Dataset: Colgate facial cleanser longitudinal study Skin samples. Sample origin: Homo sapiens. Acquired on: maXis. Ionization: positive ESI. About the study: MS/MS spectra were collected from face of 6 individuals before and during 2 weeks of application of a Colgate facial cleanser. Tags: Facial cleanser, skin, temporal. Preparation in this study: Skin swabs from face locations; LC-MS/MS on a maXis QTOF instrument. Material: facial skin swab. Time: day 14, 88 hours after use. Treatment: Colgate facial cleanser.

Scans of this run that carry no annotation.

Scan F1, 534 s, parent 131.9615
86.095 114
121.967 999
131.960 189

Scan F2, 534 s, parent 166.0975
82.029 132
111.118 122
124.085 282
125.082 150
166.099 999

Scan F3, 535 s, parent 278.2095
149.024 564
163.120 628
166.086 999
167.106 416
183.100 198
215.144 250
217.126 365
220.056 256
222.142 102
233.144 295
254.008 307
261.193 320

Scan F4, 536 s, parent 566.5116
93.072 519
110.098 529
175.096 709
177.163 699
182.094 729
189.158 519
193.022 509
204.179 579
225.114 729
236.129 569
266.249 699
268.114 569
268.261 509
278.250 619
280.257 599
281.288 629
321.241 519
342.296 749
391.224 639
551.474 579
564.443 659
564.493 999

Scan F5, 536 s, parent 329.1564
139.109 99
174.986 105
207.125 83
233.162 101
248.080 59
268.292 115
309.249 67
327.249 85
329.161 999

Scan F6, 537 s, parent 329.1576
116.948 164
135.119 246
176.995 684
197.081 246
209.152 492
225.015 821
229.103 670
243.084 684
277.184 561
307.221 657
327.125 547
327.240 999

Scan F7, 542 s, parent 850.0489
227.928 38
245.938 26
246.923 31
247.931 25
248.916 29
299.926 25
319.931 51
339.948 29
411.936 23
431.938 27
451.948 22
523.949 27
543.961 51
563.977 21
583.978 21
655.982 43
675.982 67
808.002 999
808.996 145
809.993 39
850.047 492

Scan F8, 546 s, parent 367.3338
109.102 294
123.115 142
135.115 116
153.092 111
161.131 98
163.152 116
175.150 125
187.145 96
189.157 147
203.008 129
203.179 111
215.180 247
229.195 76
243.210 109
283.244 98
286.259 109
293.136 142
310.852 129
349.289 113
365.321 107
365.347 149
367.338 999

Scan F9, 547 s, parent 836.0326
117.089 452
173.142 206
175.133 747
215.141 249
256.165 200
267.993 233
269.250 295
272.201 246
273.188 269
317.939 210
367.207 210
390.250 256
398.297 220
471.966 213
545.356 216
561.346 190
604.406 200
656.016 216
675.981 586
709.493 216
807.991 786
836.034 999

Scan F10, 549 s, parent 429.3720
128.152 127
130.067 170
159.117 84
165.093 431
178.100 114
183.904 55
188.146 106
201.127 194
203.087 86
217.195 131
234.205 116
281.128 55
295.184 72
302.294 133
311.281 123
327.069 133
337.327 106
427.324 92
427.401 53
429.377 999

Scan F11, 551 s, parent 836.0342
102.098 380
116.078 275
117.096 307
145.101 372
171.110 226
173.158 226
197.094 267
234.176 283
245.932 303
249.201 251
272.191 255
389.253 526
391.941 235
425.316 247
495.258 291
563.390 263
563.973 235
602.429 283
675.994 291
808.014 999
820.695 243
836.030 971

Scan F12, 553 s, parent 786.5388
95.045 131
117.090 155
123.096 135
124.088 999
125.085 250
157.117 173
175.144 105
215.179 139
233.174 135
251.048 121
327.074 139
383.143 209
439.196 249
495.266 754
496.265 110
551.321 208
552.329 189
607.381 155
608.397 120
663.453 716
664.455 436
786.544 166

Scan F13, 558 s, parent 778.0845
165.097 35
211.951 42
220.975 35
230.925 36
233.976 32
237.946 32
249.003 33
255.238 35
277.923 33
297.937 51
317.940 69
409.950 32
429.962 139
449.959 123
541.968 73
561.988 105
693.995 999
695.000 173
736.042 286
737.039 93
775.552 33
778.081 235

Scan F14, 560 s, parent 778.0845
95.085 35
203.124 53
231.162 45
233.176 90
243.942 38
297.927 81
317.942 107
345.231 34
357.949 65
409.947 59
410.959 35
429.946 107
449.946 87
541.964 88
561.966 49
579.971 52
693.993 999
694.992 109
695.990 58
736.040 474
737.058 39
778.081 395

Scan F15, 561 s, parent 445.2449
99.043 109
153.060 155
183.213 69
253.142 180
259.163 31
306.172 92
321.192 86
359.036 132
385.344 86
395.302 135
403.262 58
405.216 84
425.297 114
443.323 125
443.366 145
445.240 999

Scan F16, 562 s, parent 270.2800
189.091 666
193.124 999
229.057 603
258.079 853

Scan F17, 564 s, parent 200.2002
123.076 65
137.096 29
176.007 157
177.010 63
200.199 999

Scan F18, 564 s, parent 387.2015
105.072 146
110.065 123
137.134 141
152.839 36
189.093 134
267.198 128
296.330 134
323.210 134
385.223 134
385.254 190
385.299 92
385.341 472
387.198 999

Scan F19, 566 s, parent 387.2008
97.063 203
204.155 190
219.207 150
231.184 104
251.132 99
253.101 104
271.239 124
273.178 107
340.350 142
352.408 104
357.145 107
366.019 140
385.265 84
385.349 895
387.198 999

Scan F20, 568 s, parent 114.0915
113.065 101
113.963 85
114.038 27
114.090 999

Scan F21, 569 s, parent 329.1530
183.060 187
243.133 90
269.177 187
270.274 237
283.154 251
325.917 194
327.202 50
329.158 999

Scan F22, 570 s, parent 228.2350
117.973 842
118.061 871
170.083 942
171.177 728
188.093 999

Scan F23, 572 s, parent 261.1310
179.109 137
185.084 214
202.220 244
223.087 224
261.129 999

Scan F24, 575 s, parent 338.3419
128.103 329
152.100 439
194.195 483
237.217 351
243.143 780
284.168 538
320.150 483
322.325 999

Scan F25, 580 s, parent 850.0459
115.109 30
173.152 27
175.134 34
226.919 35
231.195 24
233.174 32
246.930 27
267.994 25
299.931 32
319.939 48
359.951 75
471.961 28
543.965 31
563.962 22
563.987 28
655.987 38
675.971 95
696.005 29
808.001 999
809.001 163
810.008 46
850.049 447

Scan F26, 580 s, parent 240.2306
107.074 246
162.969 129
240.234 999

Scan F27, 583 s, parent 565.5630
87.042 74
152.150 76
219.206 58
227.203 64
252.266 85
265.272 66
281.294 156
282.276 724
283.281 217
284.294 64
299.304 232
300.307 124
310.311 940
311.314 182
312.328 66
327.336 69
382.245 65
409.105 59
532.536 66
545.498 67
563.441 81
565.560 999

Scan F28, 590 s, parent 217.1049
133.928 153
157.119 194
176.009 56
176.080 216
217.103 999

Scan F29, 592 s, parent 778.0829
101.101 63
115.109 64
175.136 97
203.130 62
229.223 53
253.221 45
261.180 53
317.940 68
327.985 47
405.330 49
449.960 99
470.421 48
476.785 48
521.970 52
541.956 46
561.967 131
564.950 60
693.993 999
694.990 106
736.042 449
737.033 135
778.086 423

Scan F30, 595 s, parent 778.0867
103.078 204
175.991 105
182.968 89
225.001 91
232.164 87
233.177 103
240.030 84
246.921 126
287.966 99
297.931 116
317.938 103
340.931 116
409.942 126
437.035 112
452.723 89
561.968 94
693.996 999
694.998 202
736.029 360
736.082 102
776.440 97
778.080 204
